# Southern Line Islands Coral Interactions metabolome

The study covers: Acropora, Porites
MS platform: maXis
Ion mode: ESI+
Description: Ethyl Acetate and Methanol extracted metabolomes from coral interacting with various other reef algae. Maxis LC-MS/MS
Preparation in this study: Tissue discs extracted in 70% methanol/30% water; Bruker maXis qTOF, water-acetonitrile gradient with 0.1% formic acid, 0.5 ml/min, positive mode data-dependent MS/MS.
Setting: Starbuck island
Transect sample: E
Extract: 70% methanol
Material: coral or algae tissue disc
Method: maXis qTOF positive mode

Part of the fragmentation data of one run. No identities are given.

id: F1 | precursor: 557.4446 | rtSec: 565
ion 109.1053: 39
ion 113.0995: 35
ion 185.0950: 39
ion 221.0460: 63
ion 235.1121: 43
ion 237.1128: 79
ion 241.0699: 36
ion 255.1180: 61
ion 313.2001: 36
ion 328.2516: 43
ion 405.1779: 35
ion 445.2607: 35
ion 449.2572: 38
ion 486.3607: 56
ion 491.3322: 56
ion 548.4506: 35
ion 554.8409: 69
ion 555.3102: 57
ion 555.3624: 43
ion 555.4079: 50
ion 555.4951: 43
ion 557.4372: 999

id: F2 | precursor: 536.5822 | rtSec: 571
ion 135.1217: 87
ion 147.1140: 76
ion 150.1397: 73
ion 154.0523: 73
ion 207.1333: 73
ion 221.2270: 79
ion 237.1214: 76
ion 267.2808: 79
ion 267.8082: 82
ion 282.3187: 74
ion 284.2967: 146
ion 285.2415: 136
ion 290.1466: 74
ion 349.3024: 81
ion 350.2255: 79
ion 399.3750: 78
ion 469.4005: 79
ion 492.5905: 73
ion 495.2635: 98
ion 520.5870: 102
ion 521.5859: 101
ion 536.5772: 999

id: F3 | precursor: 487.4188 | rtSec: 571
ion 90.0846: 393
ion 109.0762: 281
ion 109.1032: 293
ion 151.0354: 393
ion 163.1221: 318
ion 208.0657: 281
ion 219.0652: 287
ion 249.1822: 287
ion 264.0916: 312
ion 271.0030: 312
ion 303.2209: 281
ion 304.1401: 300
ion 304.3171: 275
ion 349.6632: 325
ion 374.2353: 312
ion 375.2108: 275
ion 415.3568: 300
ion 421.0591: 312
ion 449.3460: 393
ion 471.3126: 287
ion 484.4060: 587
ion 485.3892: 999

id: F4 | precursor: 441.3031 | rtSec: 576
ion 109.1038: 90
ion 111.1207: 90
ion 127.1146: 84
ion 171.0031: 121
ion 186.2234: 97
ion 197.1874: 100
ion 214.2578: 88
ion 242.2951: 96
ion 259.1117: 100
ion 305.2206: 115
ion 315.1518: 131
ion 324.3175: 88
ion 325.3354: 147
ion 353.3088: 88
ion 400.2371: 86
ion 401.0258: 88
ion 412.1140: 88
ion 421.2920: 86
ion 438.3495: 86
ion 438.5017: 999
ion 439.5052: 748
ion 441.2974: 454

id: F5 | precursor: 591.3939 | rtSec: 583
ion 193.0496: 138
ion 211.0588: 205
ion 223.1167: 90
ion 320.8632: 125
ion 323.1940: 89
ion 380.7621: 101
ion 408.2243: 94
ion 409.7538: 90
ion 419.2438: 232
ion 479.2567: 147
ion 489.4063: 123
ion 531.3629: 328
ion 532.3721: 109
ion 541.4626: 96
ion 575.4065: 126
ion 588.4248: 94
ion 588.4943: 181
ion 589.3813: 145
ion 589.4407: 125
ion 589.4725: 207
ion 589.5063: 191
ion 591.3853: 999

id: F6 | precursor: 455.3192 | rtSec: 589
ion 123.0878: 249
ion 151.1488: 239
ion 156.0972: 219
ion 179.0743: 214
ion 184.8897: 209
ion 184.9763: 229
ion 200.2535: 209
ion 228.2717: 229
ion 249.1057: 298
ion 263.2387: 239
ion 273.1734: 229
ion 276.1652: 219
ion 277.1020: 209
ion 289.0833: 219
ion 305.2070: 273
ion 317.1720: 224
ion 324.3367: 224
ion 385.2574: 234
ion 401.1818: 224
ion 423.2843: 234
ion 452.5159: 999
ion 453.5203: 547

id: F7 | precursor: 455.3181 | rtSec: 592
ion 77.0701: 149
ion 121.1090: 192
ion 135.1176: 159
ion 137.1029: 182
ion 141.0886: 149
ion 155.0246: 155
ion 200.2343: 145
ion 219.1388: 179
ion 235.0631: 165
ion 239.1391: 169
ion 267.1927: 169
ion 301.1450: 152
ion 329.2222: 175
ion 359.9501: 159
ion 365.2405: 159
ion 421.2346: 162
ion 451.4428: 186
ion 452.5211: 999
ion 452.6785: 155
ion 453.2915: 172
ion 453.5221: 493
ion 455.3116: 449

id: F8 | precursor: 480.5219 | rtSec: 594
ion 123.0790: 27
ion 171.0066: 28
ion 254.2897: 42
ion 256.2665: 49
ion 268.0984: 28
ion 277.2280: 23
ion 284.2913: 24
ion 295.1520: 28
ion 295.3195: 27
ion 344.2141: 26
ion 349.1688: 24
ion 394.9632: 25
ion 413.2628: 27
ion 427.8171: 28
ion 431.7494: 23
ion 452.2600: 24
ion 464.4723: 24
ion 465.5624: 26
ion 477.2732: 40
ion 478.3614: 30
ion 478.5320: 93
ion 480.5168: 999

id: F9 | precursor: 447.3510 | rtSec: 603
ion 106.9499: 219
ion 111.0810: 242
ion 124.1256: 224
ion 149.0238: 999
ion 161.1304: 242
ion 178.9904: 256
ion 188.9825: 246
ion 207.0710: 246
ion 207.1369: 224
ion 221.0722: 328
ion 273.1603: 361
ion 277.1717: 228
ion 289.2424: 224
ion 305.1306: 224
ion 307.1539: 274
ion 331.1576: 228
ion 336.2587: 228
ion 357.2371: 256
ion 361.2471: 228
ion 391.2129: 242
ion 445.3359: 520
ion 445.3634: 812

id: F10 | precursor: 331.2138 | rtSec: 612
ion 95.0826: 730
ion 108.0828: 615
ion 110.1034: 461
ion 121.0975: 692
ion 143.1033: 999
ion 195.1025: 961
ion 199.9951: 519
ion 203.1033: 788
ion 214.1181: 365
ion 216.1762: 788
ion 235.0938: 903
ion 241.1781: 865
ion 243.0890: 480
ion 245.0915: 692
ion 269.2563: 730
ion 273.1535: 500
ion 275.1176: 519
ion 289.1170: 480
ion 311.3151: 538
ion 316.1943: 865
ion 329.1610: 826
ion 329.1983: 730

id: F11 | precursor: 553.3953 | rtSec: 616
ion 179.1792: 146
ion 216.9261: 86
ion 226.9625: 90
ion 232.1279: 81
ion 255.2912: 141
ion 256.2684: 113
ion 263.1961: 115
ion 271.2097: 81
ion 313.1796: 999
ion 314.1881: 186
ion 315.1787: 101
ion 380.3625: 85
ion 403.2814: 81
ion 427.3643: 85
ion 485.3336: 113
ion 520.8271: 121
ion 538.4540: 85
ion 550.4634: 257
ion 550.6266: 138
ion 551.3509: 569
ion 551.4631: 151
ion 551.6329: 128

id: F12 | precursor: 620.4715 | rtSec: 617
ion 193.0895: 267
ion 210.1266: 262
ion 217.1607: 237
ion 227.1394: 278
ion 279.1566: 252
ion 321.2329: 358
ion 357.1429: 252
ion 417.2334: 237
ion 457.2981: 267
ion 467.8153: 262
ion 479.3276: 278
ion 483.3660: 379
ion 484.3475: 318
ion 511.4446: 262
ion 513.1926: 282
ion 559.4123: 242
ion 560.4470: 999
ion 561.4504: 812
ion 562.4315: 399
ion 563.3783: 257
ion 583.7357: 262
ion 620.4680: 500

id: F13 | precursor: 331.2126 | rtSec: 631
ion 123.1164: 119
ion 145.0667: 87
ion 149.1730: 32
ion 163.0789: 116
ion 183.1023: 127
ion 212.0233: 92
ion 240.2546: 108
ion 255.1605: 58
ion 271.1472: 116
ion 273.1438: 105
ion 275.1438: 50
ion 305.1684: 155
ion 329.1768: 92
ion 331.2094: 999

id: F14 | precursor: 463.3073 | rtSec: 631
ion 120.9857: 153
ion 171.0636: 148
ion 172.0699: 110
ion 181.0799: 115
ion 208.1662: 112
ion 238.1153: 122
ion 243.2906: 145
ion 247.2116: 140
ion 257.2249: 127
ion 284.9725: 120
ion 291.1532: 112
ion 337.3686: 112
ion 345.2520: 122
ion 363.1557: 122
ion 388.1964: 110
ion 403.2785: 186
ion 403.3235: 115
ion 407.3159: 115
ion 461.2834: 140
ion 461.3587: 275
ion 461.4354: 115
ion 463.3025: 999

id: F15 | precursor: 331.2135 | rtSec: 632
ion 146.0633: 124
ion 189.1245: 101
ion 217.9913: 75
ion 240.2608: 124
ion 265.1503: 65
ion 273.1482: 101
ion 311.9332: 20
ion 329.2656: 78
ion 331.2125: 999

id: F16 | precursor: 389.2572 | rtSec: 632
ion 122.0960: 436
ion 135.0089: 345
ion 149.0249: 726
ion 173.8079: 399
ion 188.9767: 345
ion 198.0520: 363
ion 219.1330: 372
ion 233.0745: 436
ion 249.1494: 345
ion 255.1128: 409
ion 255.1510: 336
ion 262.7349: 436
ion 274.1345: 381
ion 277.1746: 345
ion 289.1811: 409
ion 305.1683: 345
ion 311.1568: 436
ion 331.2228: 381
ion 341.1860: 418
ion 363.1670: 454
ion 370.7580: 518
ion 387.2422: 999

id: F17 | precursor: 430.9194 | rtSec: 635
ion 90.9822: 265
ion 113.0953: 190
ion 123.0435: 209
ion 139.0723: 190
ion 158.9641: 957
ion 226.9532: 999
ion 272.1740: 190
ion 287.1978: 218
ion 305.1719: 274
ion 306.6653: 200
ion 319.1882: 190
ion 320.1775: 200
ion 352.2546: 200
ion 373.2148: 200
ion 374.2653: 205
ion 388.3533: 195
ion 429.1638: 232
ion 429.2620: 334
ion 429.2905: 367
ion 429.2966: 223
ion 429.3315: 451
ion 429.3850: 218

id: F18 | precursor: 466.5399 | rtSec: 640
ion 107.0835: 205
ion 113.0592: 183
ion 123.0422: 209
ion 123.1207: 279
ion 128.9658: 205
ion 141.0531: 201
ion 152.1510: 188
ion 158.9647: 196
ion 195.0939: 196
ion 199.0924: 196
ion 242.2877: 244
ion 249.1712: 223
ion 260.0896: 196
ion 270.3201: 188
ion 311.3604: 196
ion 333.1593: 249
ion 399.2906: 188
ion 401.2648: 218
ion 463.3060: 441
ion 464.2641: 188
ion 464.3070: 999
ion 464.4457: 236

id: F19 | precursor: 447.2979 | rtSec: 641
ion 123.0412: 130
ion 149.1317: 117
ion 163.0839: 141
ion 174.9358: 122
ion 193.0560: 122
ion 207.1360: 133
ion 209.0803: 138
ion 215.1297: 122
ion 235.1241: 128
ion 247.2021: 130
ion 280.2080: 133
ion 294.0344: 144
ion 315.1472: 122
ion 329.1860: 136
ion 345.1984: 130
ion 361.2767: 122
ion 383.2943: 122
ion 384.2905: 128
ion 445.2712: 394
ion 445.3257: 464
ion 445.3647: 263
ion 447.2949: 999

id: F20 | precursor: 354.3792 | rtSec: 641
ion 95.0863: 305
ion 97.0978: 285
ion 112.1237: 371
ion 116.1079: 333
ion 127.1370: 362
ion 137.1380: 381
ion 153.0533: 552
ion 162.1347: 409
ion 165.1364: 485
ion 167.1065: 390
ion 181.0932: 333
ion 195.1190: 447
ion 203.1399: 457
ion 215.2085: 390
ion 217.0431: 314
ion 224.1136: 409
ion 236.1384: 419
ion 284.2903: 714
ion 285.3018: 419
ion 322.3463: 466
ion 336.3579: 999
ion 338.3708: 352

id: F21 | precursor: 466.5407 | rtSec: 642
ion 111.0010: 415
ion 135.1152: 456
ion 165.0928: 408
ion 175.1090: 424
ion 205.0221: 352
ion 206.0979: 431
ion 216.1730: 352
ion 242.2836: 568
ion 251.1165: 655
ion 267.1257: 368
ion 276.1382: 376
ion 277.1479: 336
ion 297.1413: 352
ion 307.1566: 360
ion 307.1811: 368
ion 335.1785: 336
ion 337.0029: 344
ion 427.4869: 448
ion 438.0616: 376
ion 463.2957: 999
ion 464.3119: 919
ion 464.4455: 392

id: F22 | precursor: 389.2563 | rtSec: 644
ion 108.0600: 92
ion 149.0248: 72
ion 166.0892: 80
ion 177.0503: 82
ion 177.0874: 94
ion 179.1113: 74
ion 184.9788: 86
ion 191.1058: 88
ion 217.0930: 126
ion 251.1293: 96
ion 273.1270: 96
ion 279.1164: 74
ion 287.1370: 78
ion 291.1270: 76
ion 317.1857: 82
ion 327.2605: 76
ion 329.1680: 130
ion 329.2474: 70
ion 331.1895: 148
ion 334.3156: 74
ion 387.2172: 136
ion 389.2528: 999

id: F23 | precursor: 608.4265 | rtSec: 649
ion 117.0914: 69
ion 125.1345: 88
ion 161.0976: 69
ion 169.0990: 60
ion 204.1003: 60
ion 209.2247: 65
ion 211.1146: 63
ion 244.1424: 60
ion 254.2843: 72
ion 282.3233: 60
ion 285.2990: 60
ion 285.3327: 72
ion 402.8062: 60
ion 457.4133: 62
ion 464.5497: 85
ion 471.4560: 63
ion 554.5651: 86
ion 581.6078: 66
ion 601.1613: 91
ion 605.4731: 82
ion 606.4008: 62
ion 608.4194: 999

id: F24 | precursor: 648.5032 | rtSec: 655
ion 146.0320: 121
ion 179.1034: 116
ion 237.1090: 116
ion 243.9425: 157
ion 263.1909: 160
ion 284.2883: 235
ion 335.2261: 141
ion 414.3355: 132
ion 415.3892: 116
ion 517.2036: 139
ion 535.2834: 135
ion 557.4127: 130
ion 557.4456: 164
ion 564.4870: 180
ion 588.4767: 999
ion 589.4796: 326
ion 590.4661: 271
ion 596.5104: 148
ion 631.5615: 141
ion 645.4266: 148
ion 645.4717: 162
ion 646.5457: 201

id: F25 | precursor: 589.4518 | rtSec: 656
ion 131.0835: 115
ion 137.1321: 187
ion 165.0941: 117
ion 191.1777: 171
ion 219.1755: 131
ion 247.1645: 135
ion 263.1645: 129
ion 265.1781: 392
ion 265.2285: 120
ion 284.2913: 124
ion 435.2469: 117
ion 451.1560: 126
ion 529.4313: 225
ion 554.3727: 153
ion 555.3666: 122
ion 569.4913: 158
ion 586.4844: 253
ion 586.5302: 153
ion 587.3490: 140
ion 587.4724: 268
ion 587.5059: 370
ion 589.4461: 999

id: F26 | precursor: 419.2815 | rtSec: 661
ion 125.0585: 266
ion 163.0763: 315
ion 171.0714: 266
ion 196.0961: 260
ion 217.0549: 254
ion 223.1374: 333
ion 226.9532: 248
ion 233.1203: 345
ion 251.1293: 279
ion 265.1568: 309
ion 266.8643: 285
ion 277.1050: 272
ion 291.1656: 303
ion 305.2657: 327
ion 330.1727: 272
ion 347.2964: 279
ion 359.2475: 260
ion 417.1475: 266
ion 417.2063: 678
ion 417.2626: 999
ion 417.2987: 672
ion 417.3738: 448

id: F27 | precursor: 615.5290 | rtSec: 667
ion 111.0661: 424
ion 226.9491: 512
ion 299.0649: 449
ion 301.0557: 443
ion 345.2298: 580
ion 357.0665: 387
ion 362.3424: 549
ion 445.3564: 418
ion 459.3726: 562
ion 472.3866: 399
ion 515.4783: 443
ion 518.4633: 381
ion 536.4835: 406
ion 546.4534: 406
ion 564.4792: 999
ion 565.4774: 855
ion 582.4820: 587
ion 583.4916: 518
ion 596.4984: 768
ion 612.9023: 743
ion 613.3378: 524
ion 613.5196: 855

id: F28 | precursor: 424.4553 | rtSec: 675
ion 127.1146: 105
ion 135.1246: 60
ion 155.1064: 55
ion 172.1705: 102
ion 173.1735: 57
ion 200.1967: 80
ion 209.0401: 76
ion 215.2495: 51
ion 221.1233: 71
ion 223.0914: 53
ion 233.1294: 61
ion 235.0886: 61
ion 235.1761: 59
ion 279.1563: 88
ion 297.3440: 53
ion 301.1071: 60
ion 310.1746: 63
ion 333.2757: 54
ion 338.3820: 60
ion 345.2668: 57
ion 422.4361: 57
ion 424.4510: 999

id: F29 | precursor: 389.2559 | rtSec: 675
ion 109.0284: 96
ion 137.0960: 98
ion 148.9811: 85
ion 178.9924: 111
ion 186.1311: 94
ion 191.1031: 89
ion 205.0451: 83
ion 207.1022: 100
ion 219.1418: 89
ion 223.8516: 100
ion 235.0967: 105
ion 259.1341: 102
ion 267.1472: 85
ion 276.1252: 98
ion 287.1370: 87
ion 289.1811: 109
ion 303.2675: 100
ion 316.2118: 100
ion 333.1710: 124
ion 333.1978: 181
ion 387.2373: 199
ion 389.2522: 999

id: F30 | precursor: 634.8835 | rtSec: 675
ion 102.8909: 140
ion 108.0855: 124
ion 151.0311: 124
ion 158.9631: 376
ion 165.1364: 140
ion 167.1091: 117
ion 195.1163: 158
ion 226.9529: 999
ion 255.0493: 124
ion 279.1962: 121
ion 296.3358: 128
ion 305.2449: 121
ion 336.3677: 119
ion 362.9237: 131
ion 402.8134: 119
ion 543.4186: 124
ion 615.5223: 156
ion 631.5472: 289
ion 632.3685: 119
ion 632.4307: 124
ion 632.4752: 121
ion 632.4932: 149

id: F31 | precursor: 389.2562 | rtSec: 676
ion 136.0469: 804
ion 151.0702: 638
ion 165.0827: 624
ion 185.8921: 652
ion 191.0260: 583
ion 223.0898: 722
ion 233.0655: 624
ion 235.1332: 722
ion 237.1519: 610
ion 251.1324: 666
ion 262.1577: 569
ion 263.1673: 624
ion 287.1614: 819
ion 294.2187: 624
ion 317.2150: 583
ion 331.2621: 569
ion 333.2019: 929
ion 333.2429: 707
ion 345.2408: 583
ion 373.2224: 569
ion 387.2012: 999
ion 387.2418: 916

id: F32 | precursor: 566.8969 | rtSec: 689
ion 158.9645: 446
ion 226.9527: 999
ion 256.2711: 94
ion 268.2967: 112
ion 270.2740: 110
ion 282.3145: 165
ion 284.2961: 220
ion 290.1090: 110
ion 428.3022: 90
ion 464.5127: 94
ion 510.5541: 109
ion 511.5608: 87
ion 535.3200: 87
ion 563.3779: 371
ion 563.8829: 95
ion 564.3640: 222
ion 564.3825: 132
ion 564.3904: 159
ion 564.4792: 349
ion 564.6044: 120
ion 565.3499: 177
ion 565.3685: 97

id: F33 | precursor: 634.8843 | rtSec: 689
ion 117.1008: 102
ion 128.9319: 84
ion 158.9651: 236
ion 166.1610: 79
ion 225.1308: 94
ion 226.9515: 999
ion 228.9641: 82
ion 298.9660: 114
ion 308.1133: 80
ion 362.9271: 135
ion 385.2099: 77
ion 408.3164: 77
ion 475.3003: 80
ion 519.4917: 77
ion 557.5300: 77
ion 569.4547: 82
ion 603.5729: 79
ion 631.4749: 122
ion 631.4827: 92
ion 632.4000: 90
ion 632.5024: 125
ion 632.6071: 94

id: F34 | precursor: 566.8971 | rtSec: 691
ion 90.9879: 150
ion 100.1078: 125
ion 103.9657: 155
ion 107.9669: 128
ion 154.1609: 147
ion 158.9643: 487
ion 226.9517: 999
ion 239.1268: 125
ion 249.1848: 128
ion 282.3210: 264
ion 294.9343: 180
ion 406.6894: 128
ion 427.3473: 128
ion 435.1839: 125
ion 447.2881: 131
ion 484.3513: 161
ion 510.5666: 193
ion 563.3796: 136
ion 564.3866: 460
ion 564.4747: 381
ion 564.5985: 196
ion 565.3324: 201

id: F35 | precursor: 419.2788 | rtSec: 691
ion 95.0922: 267
ion 117.8559: 230
ion 123.0413: 230
ion 147.0801: 235
ion 148.9373: 320
ion 217.0827: 230
ion 219.0298: 240
ion 232.1246: 251
ion 233.1190: 235
ion 235.1376: 320
ion 242.1897: 246
ion 263.1577: 224
ion 274.1806: 256
ion 305.2448: 289
ion 355.2567: 272
ion 358.3094: 256
ion 365.1610: 294
ion 403.1450: 251
ion 417.2541: 347
ion 417.2992: 625
ion 417.3333: 251
ion 419.2730: 999

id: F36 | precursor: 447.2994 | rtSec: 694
ion 123.0811: 62
ion 188.9823: 63
ion 234.1304: 62
ion 235.1548: 63
ion 239.2100: 75
ion 278.9935: 60
ion 289.2049: 65
ion 293.1628: 62
ion 296.1613: 65
ion 307.1814: 66
ion 332.1649: 65
ion 336.1890: 62
ion 349.1945: 69
ion 367.9887: 84
ion 389.2011: 68
ion 431.2735: 62
ion 444.2994: 66
ion 445.2415: 86
ion 445.2693: 111
ion 445.3181: 77
ion 445.3676: 141
ion 447.2939: 999

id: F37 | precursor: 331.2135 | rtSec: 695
ion 88.1233: 210
ion 109.0618: 109
ion 116.0545: 165
ion 117.9491: 81
ion 119.0823: 63
ion 133.0230: 133
ion 148.1080: 116
ion 153.9858: 98
ion 177.0294: 105
ion 214.1299: 179
ion 215.1855: 165
ion 228.0673: 98
ion 261.1955: 53
ion 273.1373: 88
ion 273.1768: 119
ion 302.1272: 95
ion 314.1734: 151
ion 314.2228: 182
ion 329.1902: 161
ion 331.2097: 999

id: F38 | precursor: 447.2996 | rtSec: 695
ion 122.0962: 87
ion 213.9057: 87
ion 226.1208: 72
ion 235.1337: 82
ion 275.1244: 76
ion 284.2980: 79
ion 319.1566: 77
ion 333.2326: 76
ion 366.3759: 69
ion 372.8578: 76
ion 376.2862: 82
ion 384.2191: 76
ion 385.2810: 71
ion 387.2431: 76
ion 388.1931: 74
ion 389.2072: 71
ion 389.2486: 72
ion 390.3607: 86
ion 412.2156: 74
ion 445.2719: 148
ion 445.3334: 285
ion 447.2952: 999

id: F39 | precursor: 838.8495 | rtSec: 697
ion 127.1507: 175
ion 158.9629: 175
ion 173.0775: 182
ion 179.0638: 168
ion 181.1418: 178
ion 226.9514: 999
ion 289.0835: 182
ion 294.9486: 171
ion 341.0054: 164
ion 361.2207: 213
ion 362.9238: 650
ion 380.2463: 168
ion 430.9124: 873
ion 446.7618: 206
ion 463.2765: 168
ion 498.8974: 311
ion 522.5987: 255
ion 539.3813: 171
ion 545.4444: 171
ion 580.5091: 178
ion 646.3841: 185
ion 802.0166: 189

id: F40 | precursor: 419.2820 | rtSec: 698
ion 113.0403: 488
ion 123.0413: 569
ion 139.0324: 465
ion 158.9695: 534
ion 179.0822: 534
ion 187.0746: 546
ion 193.0874: 581
ion 224.1018: 558
ion 261.1759: 581
ion 263.1675: 999
ion 291.1917: 511
ion 313.1839: 523
ion 331.2913: 592
ion 333.1647: 569
ion 333.2104: 616
ion 349.2726: 488
ion 359.2159: 592
ion 362.2385: 476
ion 401.3488: 755
ion 417.2624: 778
ion 417.2752: 732
ion 417.3631: 476

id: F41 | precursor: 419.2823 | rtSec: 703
ion 123.0414: 219
ion 127.0362: 123
ion 137.0612: 144
ion 189.9138: 123
ion 194.0531: 134
ion 209.0892: 134
ion 217.0815: 203
ion 221.1176: 147
ion 234.1135: 125
ion 237.1013: 134
ion 289.1442: 125
ion 333.2038: 136
ion 360.2188: 142
ion 363.2206: 171
ion 372.2556: 139
ion 373.3241: 176
ion 401.1897: 155
ion 416.2778: 125
ion 417.2470: 267
ion 417.3050: 305
ion 417.3703: 152
ion 419.2770: 999

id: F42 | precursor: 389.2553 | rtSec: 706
ion 149.0250: 141
ion 151.0338: 108
ion 163.0766: 110
ion 179.1026: 133
ion 186.9904: 118
ion 193.0840: 183
ion 205.1195: 125
ion 217.1256: 146
ion 233.1167: 108
ion 236.1541: 105
ion 251.1360: 125
ion 263.1646: 128
ion 281.1389: 120
ion 301.2353: 110
ion 317.1579: 133
ion 329.1649: 146
ion 333.1897: 105
ion 335.8975: 125
ion 342.2230: 133
ion 344.7646: 130
ion 387.2393: 419
ion 389.2534: 999

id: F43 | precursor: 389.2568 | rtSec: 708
ion 122.0347: 69
ion 123.0415: 58
ion 139.1101: 78
ion 149.0189: 66
ion 151.1171: 73
ion 176.1039: 70
ion 201.1681: 66
ion 208.1380: 82
ion 239.1644: 84
ion 251.1278: 66
ion 261.1507: 72
ion 288.1673: 60
ion 313.1761: 66
ion 323.1482: 58
ion 329.1797: 114
ion 329.2122: 60
ion 331.1831: 60
ion 333.1566: 84
ion 370.4180: 66
ion 387.2367: 117
ion 387.3547: 78
ion 389.2533: 999

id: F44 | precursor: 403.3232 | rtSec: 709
ion 48.9891: 828
ion 121.1020: 488
ion 123.0393: 840
ion 123.0768: 590
ion 129.9875: 522
ion 132.9909: 500
ion 135.0034: 488
ion 163.0715: 511
ion 167.0991: 522
ion 219.0656: 488
ion 221.1207: 476
ion 307.2028: 692
ion 317.2395: 488
ion 331.2156: 999
ion 343.2289: 476
ion 345.1453: 488
ion 347.2117: 476
ion 347.2543: 511
ion 386.1840: 500
ion 401.2572: 873
ion 401.3034: 828
ion 403.3178: 851

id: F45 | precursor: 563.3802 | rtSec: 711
ion 123.1175: 91
ion 158.9626: 213
ion 193.2027: 91
ion 219.1360: 97
ion 226.9522: 784
ion 249.1117: 91
ion 289.2218: 136
ion 293.1445: 175
ion 361.2126: 91
ion 378.3681: 104
ion 427.2735: 106
ion 427.3213: 106
ion 481.2683: 112
ion 510.5984: 97
ion 531.4547: 104
ion 542.3615: 108
ion 558.2356: 97
ion 560.3254: 91
ion 560.7024: 106
ion 561.3364: 173
ion 561.3723: 128
ion 563.3760: 999

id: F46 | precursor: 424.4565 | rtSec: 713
ion 123.0392: 222
ion 125.8902: 191
ion 148.0425: 222
ion 152.0431: 191
ion 165.0828: 222
ion 167.9181: 235
ion 172.1692: 937
ion 173.1840: 195
ion 186.1848: 200
ion 186.2083: 213
ion 189.1000: 266
ion 199.0954: 191
ion 200.2063: 200
ion 203.1827: 195
ion 219.1302: 213
ion 237.1145: 262
ion 251.1200: 178
ion 280.1683: 200
ion 281.1853: 231
ion 362.2054: 195
ion 365.1565: 191
ion 424.4564: 999

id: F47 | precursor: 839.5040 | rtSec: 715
ion 200.9052: 159
ion 226.9518: 595
ion 227.9528: 159
ion 262.1578: 139
ion 294.9366: 245
ion 362.9279: 433
ion 363.9371: 150
ion 379.9081: 150
ion 392.2618: 168
ion 430.9165: 999
ion 488.3903: 136
ion 498.9030: 136
ion 522.5930: 139
ion 523.6081: 221
ion 527.3376: 141
ion 643.5827: 133
ion 807.1188: 139
ion 837.5038: 212
ion 837.6420: 197
ion 837.6879: 195
ion 837.7038: 136
ion 837.7258: 239

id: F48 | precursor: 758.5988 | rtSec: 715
ion 101.0619: 145
ion 158.9597: 190
ion 226.9541: 317
ion 262.1481: 145
ion 320.1846: 157
ion 345.2816: 169
ion 405.2233: 148
ion 474.3777: 148
ion 522.5915: 417
ion 523.5961: 190
ion 566.9785: 145
ion 654.8204: 151
ion 755.4430: 205
ion 755.5082: 232
ion 755.6182: 196
ion 755.6470: 257
ion 755.6853: 160
ion 756.5879: 214
ion 756.6370: 278
ion 756.6816: 223
ion 756.7790: 184
ion 758.5961: 999

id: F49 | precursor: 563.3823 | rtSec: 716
ion 158.9624: 358
ion 163.0665: 130
ion 194.1393: 144
ion 216.9176: 130
ion 226.9522: 988
ion 233.1117: 206
ion 240.2829: 130
ion 242.2987: 169
ion 269.2535: 158
ion 282.3179: 200
ion 314.3465: 166
ion 336.1895: 161
ion 490.1075: 166
ion 495.2587: 141
ion 519.3661: 166
ion 560.3666: 166
ion 560.4940: 198
ion 560.5244: 215
ion 561.3156: 435
ion 561.4576: 206
ion 561.4958: 138
ion 563.3776: 999

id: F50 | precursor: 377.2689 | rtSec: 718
ion 107.9649: 818
ion 123.0392: 480
ion 175.0382: 506
ion 177.0902: 558
ion 177.1326: 675
ion 191.1088: 713
ion 193.0829: 584
ion 197.1736: 649
ion 205.0909: 597
ion 221.1087: 713
ion 235.1030: 532
ion 237.1092: 519
ion 291.1987: 597
ion 302.1754: 545
ion 305.1373: 584
ion 307.1886: 830
ion 323.1476: 506
ion 329.2333: 519
ion 358.1999: 558
ion 374.2502: 506
ion 375.2156: 791
ion 375.2475: 999

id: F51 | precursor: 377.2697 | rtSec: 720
ion 109.0678: 692
ion 109.1031: 815
ion 155.0468: 615
ion 167.1015: 600
ion 167.1400: 645
ion 172.0934: 692
ion 174.9380: 661
ion 187.8184: 738
ion 201.1478: 630
ion 224.1047: 569
ion 261.1500: 538
ion 263.1705: 538
ion 274.9522: 522
ion 275.1738: 615
ion 305.1404: 522
ion 318.1719: 584
ion 319.1774: 999
ion 341.2106: 707
ion 359.2556: 676
ion 359.3122: 753
ion 375.2450: 615
ion 375.3363: 538

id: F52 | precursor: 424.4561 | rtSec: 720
ion 97.1019: 113
ion 111.0461: 110
ion 115.1023: 115
ion 152.1782: 113
ion 158.9624: 147
ion 165.0880: 110
ion 172.1712: 335
ion 173.1735: 108
ion 177.0876: 108
ion 177.1326: 132
ion 179.1062: 108
ion 182.0965: 105
ion 193.0867: 201
ion 194.0891: 120
ion 200.1998: 225
ion 207.0995: 132
ion 212.8909: 118
ion 228.2327: 203
ion 335.1826: 108
ion 405.2501: 120
ion 422.2716: 125
ion 424.4514: 999

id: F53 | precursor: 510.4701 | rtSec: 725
ion 130.1607: 54
ion 150.1398: 47
ion 180.9890: 47
ion 205.0852: 49
ion 218.9211: 52
ion 226.9496: 68
ion 254.2855: 142
ion 268.2971: 78
ion 323.1405: 58
ion 343.2066: 55
ion 373.3420: 54
ion 443.4358: 54
ion 461.2947: 57
ion 464.5198: 231
ion 465.5338: 116
ion 469.3404: 51
ion 476.2691: 53
ion 507.3289: 172
ion 508.2178: 57
ion 508.3269: 80
ion 508.5804: 999
ion 510.4626: 678

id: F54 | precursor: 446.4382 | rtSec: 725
ion 74.9687: 838
ion 85.9194: 764
ion 179.1009: 646
ion 246.1116: 676
ion 247.1661: 882
ion 259.0286: 646
ion 260.2216: 705
ion 263.1622: 676
ion 270.2927: 764
ion 272.7853: 661
ion 273.1681: 676
ion 277.1815: 808
ion 291.2429: 808
ion 305.1443: 823
ion 335.2556: 646
ion 343.2619: 661
ion 387.2466: 940
ion 387.2758: 690
ion 399.2385: 882
ion 401.3491: 793
ion 405.1780: 690
ion 443.3438: 999

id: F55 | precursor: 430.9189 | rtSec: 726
ion 90.9789: 807
ion 158.9637: 999
ion 191.0651: 403
ion 221.1120: 394
ion 223.1053: 359
ion 226.9581: 683
ion 238.1313: 394
ion 261.1411: 359
ion 271.1872: 359
ion 288.1436: 359
ion 305.1691: 359
ion 305.2108: 412
ion 319.2032: 368
ion 345.3046: 447
ion 361.2285: 517
ion 363.1740: 465
ion 372.3050: 421
ion 373.3003: 412
ion 375.3219: 534
ion 415.2766: 394
ion 429.2601: 824
ion 429.3007: 543

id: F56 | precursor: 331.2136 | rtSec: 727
ion 119.0867: 507
ion 123.0394: 618
ion 126.0513: 571
ion 184.1222: 714
ion 189.1715: 666
ion 213.1004: 254
ion 228.0345: 571
ion 233.0905: 444
ion 240.2768: 888
ion 242.0014: 555
ion 255.1198: 269
ion 262.2196: 555
ion 263.1228: 682
ion 273.1474: 460
ion 275.1445: 650
ion 275.1676: 602
ion 276.1622: 539
ion 289.1581: 507
ion 327.9279: 174
ion 329.1978: 999

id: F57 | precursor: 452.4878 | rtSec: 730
ion 139.0793: 29
ion 179.1034: 32
ion 200.1988: 26
ion 226.2551: 35
ion 228.2337: 88
ion 229.2446: 27
ion 230.2453: 61
ion 254.2850: 40
ion 256.2628: 27
ion 257.2600: 50
ion 258.2761: 42
ion 272.2068: 25
ion 292.1128: 25
ion 293.1376: 30
ion 306.9232: 27
ion 313.1331: 26
ion 323.2261: 29
ion 383.3256: 27
ion 391.2100: 26
ion 436.4750: 41
ion 450.4634: 44
ion 452.4821: 999

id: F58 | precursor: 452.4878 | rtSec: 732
ion 95.0884: 17
ion 123.0811: 18
ion 127.1596: 14
ion 169.1609: 15
ion 170.0915: 14
ion 188.9385: 18
ion 198.0576: 14
ion 226.2582: 19
ion 228.2333: 81
ion 229.2384: 21
ion 230.2363: 22
ion 230.2471: 21
ion 233.9507: 17
ion 250.2156: 15
ion 253.1363: 14
ion 254.2807: 27
ion 256.2648: 43
ion 347.1779: 15
ion 436.4928: 22
ion 450.2797: 27
ion 450.4624: 14
ion 452.4824: 999

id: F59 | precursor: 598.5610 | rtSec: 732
ion 140.1070: 209
ion 148.1248: 235
ion 161.1286: 273
ion 171.1158: 281
ion 188.1514: 213
ion 205.0822: 209
ion 207.0994: 194
ion 249.1746: 194
ion 254.2861: 311
ion 257.0431: 201
ion 280.2982: 239
ion 298.3113: 216
ion 308.3277: 209
ion 338.3396: 216
ion 347.2558: 213
ion 492.5420: 410
ion 580.5400: 509
ion 583.5045: 216
ion 584.3721: 262
ion 595.3775: 357
ion 596.3861: 205
ion 598.5573: 999

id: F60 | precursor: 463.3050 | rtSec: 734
ion 122.1028: 114
ion 131.0904: 106
ion 184.0761: 96
ion 205.0910: 124
ion 208.1149: 112
ion 251.1240: 98
ion 263.1614: 122
ion 281.1356: 124
ion 319.2065: 92
ion 337.2778: 106
ion 360.2567: 104
ion 394.3505: 92
ion 403.3336: 96
ion 404.2174: 148
ion 404.3295: 104
ion 407.2723: 100
ion 422.8914: 102
ion 460.2720: 155
ion 461.2752: 106
ion 461.3080: 146
ion 461.3628: 136
ion 463.3029: 999

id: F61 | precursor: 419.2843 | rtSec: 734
ion 112.0480: 399
ion 141.0936: 384
ion 153.0561: 352
ion 164.9194: 399
ion 193.0868: 463
ion 193.1947: 415
ion 208.1120: 399
ion 271.1181: 360
ion 291.2397: 423
ion 293.1336: 607
ion 294.1237: 423
ion 303.1175: 360
ion 305.1341: 432
ion 313.2040: 408
ion 316.7895: 384
ion 318.1867: 399
ion 374.2813: 368
ion 401.3095: 999
ion 416.2779: 368
ion 417.1929: 432
ion 417.2503: 759
ion 417.3005: 735

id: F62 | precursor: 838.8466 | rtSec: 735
ion 195.1026: 149
ion 226.9499: 431
ion 270.0704: 156
ion 294.9323: 266
ion 296.9464: 206
ion 361.1958: 246
ion 362.9237: 999
ion 363.9395: 236
ion 379.2532: 183
ion 428.1960: 143
ion 428.9294: 183
ion 430.9104: 598
ion 435.2718: 153
ion 451.2532: 159
ion 498.8995: 352
ion 499.4707: 146
ion 547.4308: 156
ion 663.4261: 149
ion 834.5948: 236
ion 835.6299: 385
ion 836.6279: 375
ion 836.6675: 163

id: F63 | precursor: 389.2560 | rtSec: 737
ion 107.0876: 67
ion 121.0863: 71
ion 123.0433: 67
ion 139.1096: 65
ion 189.0559: 67
ion 207.1421: 71
ion 214.1061: 79
ion 223.1758: 80
ion 235.1392: 67
ion 241.1035: 71
ion 245.1191: 73
ion 261.1532: 76
ion 313.1750: 73
ion 329.1677: 79
ion 330.7368: 67
ion 333.1772: 80
ion 334.1770: 79
ion 372.2153: 70
ion 372.2998: 86
ion 372.3421: 82
ion 387.2290: 178
ion 389.2502: 999
